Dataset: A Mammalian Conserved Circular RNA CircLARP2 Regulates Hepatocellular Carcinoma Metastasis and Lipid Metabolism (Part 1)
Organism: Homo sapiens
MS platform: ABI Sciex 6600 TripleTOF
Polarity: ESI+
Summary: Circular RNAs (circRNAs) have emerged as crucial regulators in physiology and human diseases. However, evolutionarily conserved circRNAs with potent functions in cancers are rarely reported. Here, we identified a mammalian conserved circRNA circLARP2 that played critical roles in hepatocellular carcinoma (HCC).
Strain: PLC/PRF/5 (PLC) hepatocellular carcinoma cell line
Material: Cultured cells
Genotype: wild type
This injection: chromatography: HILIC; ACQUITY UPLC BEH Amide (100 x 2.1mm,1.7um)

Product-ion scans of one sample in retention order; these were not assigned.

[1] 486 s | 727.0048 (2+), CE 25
idx;m/z;RA %
1;86.0968;26
2;146.9814;100
3;521.4556;27
4;522.4586;13
5;543.4371;68
6;544.4404;38
7;667.4294;55
8;668.4332;38

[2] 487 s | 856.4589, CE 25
idx;m/z;RA %
1;146.9814;26
2;184.0729;65
3;207.9977;100
4;521.4554;24
5;543.4366;28
6;671.4997;39
7;726.5027;42
8;742.4677;30
9;788.4729;78
10;856.4525;35

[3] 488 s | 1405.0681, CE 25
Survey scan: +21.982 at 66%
idx;m/z;RA %
1;184.0728;100
2;701.5650;5
3;704.5212;9

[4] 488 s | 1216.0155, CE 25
idx;m/z;RA %
1;86.0967;6
2;146.9814;5
3;184.0729;100
4;704.5206;19
5;726.4951;5

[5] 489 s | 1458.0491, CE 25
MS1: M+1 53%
idx;m/z;RA %
1;184.0728;100
2;704.5209;10
3;754.5361;11

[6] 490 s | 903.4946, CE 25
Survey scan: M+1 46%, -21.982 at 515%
idx;m/z;RA %
1;286.9895;100
2;304.9999;5
3;903.4938;78

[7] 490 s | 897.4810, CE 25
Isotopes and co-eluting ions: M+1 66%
idx;m/z;RA %
1;298.9902;25
2;313.2729;25
3;316.9941;6
4;343.1937;43
5;361.2724;4
6;399.2197;8
7;449.1968;7
8;479.1861;8
9;753.4388;4
10;897.4786;100

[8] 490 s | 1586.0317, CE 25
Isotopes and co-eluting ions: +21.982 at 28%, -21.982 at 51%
idx;m/z;RA %
1;86.0967;19
2;146.9814;55
3;184.0730;20
4;521.4554;16
5;543.4371;50
6;544.4403;26
7;667.4296;45
8;668.4327;26
9;726.5026;100
10;727.5062;62

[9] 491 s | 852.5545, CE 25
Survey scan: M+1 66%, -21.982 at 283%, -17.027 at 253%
idx;m/z;RA %
1;86.0967;7
2;146.9814;8
3;184.0729;84
4;575.5021;100
5;669.4831;22
6;765.4424;7
7;793.4755;7

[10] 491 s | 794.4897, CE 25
idx;m/z;RA %
1;86.0968;8
2;146.9814;13
3;184.0728;100
4;185.0763;13
5;521.4554;6
6;543.4368;14
7;667.4288;13
8;726.5029;29

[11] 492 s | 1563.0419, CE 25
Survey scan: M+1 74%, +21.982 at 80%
idx;m/z;RA %
1;86.0967;6
2;146.9815;7
3;184.0728;100
4;704.5213;18
5;726.5020;6
6;727.5073;8

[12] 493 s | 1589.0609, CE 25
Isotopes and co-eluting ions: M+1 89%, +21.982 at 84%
idx;m/z;RA %
1;86.0967;5
2;146.9814;6
3;184.0729;100
4;704.5216;9
5;730.5375;10
6;753.5215;4

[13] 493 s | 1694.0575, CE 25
idx;m/z;RA %
1;86.0967;12
2;146.9815;17
3;184.0729;25
4;283.0184;12
5;313.2733;34
6;575.5024;100
7;599.5015;66
8;624.5034;12
9;649.5170;48
10;650.5208;40

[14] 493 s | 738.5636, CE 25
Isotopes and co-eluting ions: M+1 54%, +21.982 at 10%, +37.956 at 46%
idx;m/z;RA %
1;184.0728;100
2;738.5577;9

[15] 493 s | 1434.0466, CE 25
idx;m/z;RA %
1;184.0727;100
2;704.5208;12
3;730.5363;12

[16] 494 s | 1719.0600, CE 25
idx;m/z;RA %
1;86.0966;11
2;95.0860;10
3;146.9815;14
4;184.0729;22
5;283.0179;12
6;313.2728;43
7;314.2760;11
8;599.5015;57
9;600.5051;42
10;649.5181;100

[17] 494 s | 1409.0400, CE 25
idx;m/z;RA %
1;184.0728;100
2;185.0764;8
3;704.5207;12
4;705.5240;12
5;1409.0411;5

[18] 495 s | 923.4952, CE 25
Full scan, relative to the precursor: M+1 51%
idx;m/z;RA %
1;298.9903;28
2;316.9935;5
3;339.2886;21
4;343.1936;38
5;399.2193;6
6;457.2019;4
7;475.2120;16
8;479.1857;9
9;779.4515;4
10;923.4941;100

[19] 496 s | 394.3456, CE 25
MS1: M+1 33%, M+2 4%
idx;m/z;RA %
1;394.3456;100

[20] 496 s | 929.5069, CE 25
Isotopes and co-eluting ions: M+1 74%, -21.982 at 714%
idx;m/z;RA %
1;286.9895;100
2;305.0002;5
3;929.5101;74

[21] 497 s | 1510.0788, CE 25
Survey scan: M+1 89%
idx;m/z;RA %
1;184.0728;100
2;730.5363;10
3;780.5516;10

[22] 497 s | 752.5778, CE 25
idx;m/z;RA %
1;86.0967;27
2;146.9814;100
3;184.0729;53
4;439.2209;6
5;547.4708;34
6;569.4525;96
7;693.4449;58

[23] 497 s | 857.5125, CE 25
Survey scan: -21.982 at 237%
idx;m/z;RA %
1;86.0968;5
2;184.0729;100
3;185.0764;11
4;207.9977;9
5;283.0182;60
6;575.5020;11
7;857.5027;12

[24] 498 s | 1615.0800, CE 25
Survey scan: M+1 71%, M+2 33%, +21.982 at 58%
idx;m/z;RA %
1;184.0728;100
2;730.5364;24

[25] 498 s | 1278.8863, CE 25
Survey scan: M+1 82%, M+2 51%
idx;m/z;RA %
1;339.2887;26
2;394.3458;100
3;625.5173;61

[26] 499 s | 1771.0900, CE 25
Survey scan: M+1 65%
idx;m/z;RA %
1;81.0703;7
2;95.0858;8
3;119.0855;6
4;121.1011;6
5;203.1790;9
6;265.2522;5
7;339.2886;61
8;340.2920;17
9;625.5173;100
10;626.5209;75

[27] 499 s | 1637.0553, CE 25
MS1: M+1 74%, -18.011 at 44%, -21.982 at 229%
idx;m/z;RA %
1;86.0968;13
2;146.9814;37
3;184.0730;9
4;547.4711;15
5;569.4526;54
6;693.4450;46
7;752.5180;100

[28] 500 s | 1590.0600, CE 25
idx;m/z;RA %
1;86.0966;5
2;146.9814;4
3;184.0729;100
4;185.0767;7
5;704.5214;11
6;705.5237;9

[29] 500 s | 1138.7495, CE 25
idx;m/z;RA %
1;219.1739;24
2;415.1743;11
3;563.2263;100
4;619.2887;55
5;675.3512;64
6;729.2886;41
7;731.4138;71
8;785.3516;16
9;787.4750;27
10;843.5388;23

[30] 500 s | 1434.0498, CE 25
idx;m/z;RA %
1;184.0728;100
2;704.5208;12
3;730.5363;12
4;1434.0502;5

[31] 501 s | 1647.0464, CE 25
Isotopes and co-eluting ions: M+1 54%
idx;m/z;RA %
1;146.9812;4
2;184.0730;10
3;575.5021;5
4;576.5049;6
5;621.4861;100

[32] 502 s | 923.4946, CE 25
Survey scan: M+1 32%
idx;m/z;RA %
1;298.9900;24
2;316.9942;6
3;339.2888;22
4;343.1937;39
5;399.2200;7
6;457.2021;4
7;475.2121;16
8;479.1863;9
9;779.4494;4
10;923.4942;100

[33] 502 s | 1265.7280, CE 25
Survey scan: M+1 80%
idx;m/z;RA %
1;86.0968;1
2;146.9810;1
3;184.0736;1
4;388.1211;2
5;752.5172;1
6;900.5992;16
7;1062.6532;5
8;1265.7313;100

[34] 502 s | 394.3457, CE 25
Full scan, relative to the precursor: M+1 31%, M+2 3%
idx;m/z;RA %
1;394.3456;100

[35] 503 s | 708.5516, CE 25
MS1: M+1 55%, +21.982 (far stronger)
idx;m/z;RA %
1;184.0728;100
2;708.5534;8

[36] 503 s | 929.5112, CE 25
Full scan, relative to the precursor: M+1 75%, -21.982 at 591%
idx;m/z;RA %
1;286.9895;100
2;305.0002;5
3;652.5357;5
4;929.5101;77

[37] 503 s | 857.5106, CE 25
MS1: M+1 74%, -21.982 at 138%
idx;m/z;RA %
1;86.0968;5
2;184.0729;100
3;185.0764;11
4;207.9977;7
5;283.0182;73
6;575.5023;12
7;597.4841;5
8;857.5041;15

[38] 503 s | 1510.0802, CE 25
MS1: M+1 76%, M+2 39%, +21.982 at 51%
idx;m/z;RA %
1;86.0968;5
2;184.0728;100
3;730.5366;11
4;780.5523;11

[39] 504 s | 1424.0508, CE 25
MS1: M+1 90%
idx;m/z;RA %
1;86.0967;17
2;146.9813;40
3;184.0728;75
4;185.0765;9
5;547.4688;14
6;569.4525;53
7;693.4416;45
8;731.5374;5
9;752.5179;100
10;1424.0553;4

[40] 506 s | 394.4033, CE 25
idx;m/z;RA %
1;394.3460;100
2;394.4037;31

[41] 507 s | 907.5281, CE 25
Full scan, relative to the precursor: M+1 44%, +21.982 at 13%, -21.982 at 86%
idx;m/z;RA %
1;184.0728;40
2;283.0181;100
3;339.2889;6
4;601.5166;4
5;602.5210;18
6;625.5172;10
7;647.4994;28
8;907.5242;26

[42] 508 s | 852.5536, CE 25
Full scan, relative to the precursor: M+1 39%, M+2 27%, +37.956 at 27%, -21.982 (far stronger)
idx;m/z;RA %
1;86.0967;20
2;146.9814;29
3;184.0729;31
4;305.9798;8
5;575.5016;12
6;647.5024;8
7;669.4832;100
8;793.4742;38
9;852.5557;27

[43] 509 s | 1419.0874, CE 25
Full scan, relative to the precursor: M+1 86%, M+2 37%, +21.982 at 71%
idx;m/z;RA %
1;184.0728;100
2;689.5578;5
3;730.5365;9

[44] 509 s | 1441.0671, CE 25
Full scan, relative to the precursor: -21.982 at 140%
idx;m/z;RA %
1;86.0967;24
2;146.9814;26
3;528.4738;71
4;547.4715;8
5;569.4525;33
6;652.4659;94
7;693.4448;25
8;711.5393;100
9;752.5181;62
10;1441.0695;7

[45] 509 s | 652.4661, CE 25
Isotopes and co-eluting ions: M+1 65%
idx;m/z;RA %
1;146.9814;17
2;528.4734;100
3;652.4614;54

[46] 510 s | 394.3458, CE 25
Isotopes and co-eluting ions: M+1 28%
idx;m/z;RA %
1;355.2494;1
2;364.2578;1
3;394.3470;100

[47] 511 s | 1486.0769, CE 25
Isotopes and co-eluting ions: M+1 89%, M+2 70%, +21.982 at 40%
idx;m/z;RA %
1;86.0968;5
2;184.0728;100
3;730.5367;11
4;756.5523;11

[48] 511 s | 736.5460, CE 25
idx;m/z;RA %
1;184.0728;100

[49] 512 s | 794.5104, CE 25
idx;m/z;RA %
1;86.0968;7
2;162.9554;10
3;184.0729;100
4;185.0765;23
5;186.0775;8
6;735.4353;10

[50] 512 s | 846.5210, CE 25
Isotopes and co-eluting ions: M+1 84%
idx;m/z;RA %
1;86.0968;17
2;146.9814;44
3;184.0728;20
4;264.2674;4
5;340.9486;4
6;573.4868;16
7;595.4686;68
8;719.4606;50
9;778.5340;100
10;787.4619;5

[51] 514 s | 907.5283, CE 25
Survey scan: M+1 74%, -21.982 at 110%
idx;m/z;RA %
1;184.0728;34
2;283.0181;100
3;341.3043;5
4;602.5209;8
5;625.5170;9
6;647.4993;26
7;907.5258;23

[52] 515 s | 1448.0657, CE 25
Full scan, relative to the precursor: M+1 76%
idx;m/z;RA %
1;184.0729;100
2;692.5212;10
3;756.5523;10

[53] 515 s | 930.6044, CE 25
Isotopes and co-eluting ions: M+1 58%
idx;m/z;RA %
1;81.0704;4
2;95.0858;5
3;286.9895;37
4;287.9928;6
5;339.2886;8
6;341.3043;37
7;625.5173;100

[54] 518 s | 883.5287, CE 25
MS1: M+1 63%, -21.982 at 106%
idx;m/z;RA %
1;184.0729;42
2;185.0765;4
3;283.0182;100
4;601.5178;13
5;623.4996;12
6;883.5253;20

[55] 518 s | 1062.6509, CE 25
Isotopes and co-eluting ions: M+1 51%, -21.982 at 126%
idx;m/z;RA %
1;900.5995;10
2;1062.6516;100

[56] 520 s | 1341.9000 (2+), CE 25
idx;m/z;RA %
1;183.1487;56
2;211.1436;91
3;310.2116;100
4;315.1808;48
5;373.2802;56
6;381.2487;64
7;537.3336;63
8;559.3591;58
9;763.5060;63
10;764.5048;46

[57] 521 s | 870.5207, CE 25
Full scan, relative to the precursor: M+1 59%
idx;m/z;RA %
1;86.0967;20
2;146.9814;32
3;184.0731;9
4;207.9982;6
5;597.4863;8
6;619.4680;99
7;740.5161;8
8;743.4600;57
9;756.4859;6
10;802.5325;100

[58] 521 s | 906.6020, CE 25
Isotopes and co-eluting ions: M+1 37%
idx;m/z;RA %
1;95.0858;4
2;184.0730;11
3;286.9897;30
4;287.9933;5
5;339.2888;14
6;601.5178;100

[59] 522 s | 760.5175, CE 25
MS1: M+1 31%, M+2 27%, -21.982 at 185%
idx;m/z;RA %
1;86.0968;5
2;120.9660;7
3;164.0079;14
4;184.0728;100
5;185.0764;8
6;186.0775;9
7;575.5021;43
8;619.4678;30
9;701.4485;5
10;717.4451;9

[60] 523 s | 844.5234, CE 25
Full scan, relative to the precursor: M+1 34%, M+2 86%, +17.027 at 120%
idx;m/z;RA %
1;86.0968;37
2;162.9553;73
3;184.0729;72
4;207.9977;41
5;264.2680;83
6;502.4959;11
7;520.5081;17
8;659.5002;17
9;661.4525;18
10;785.4492;100
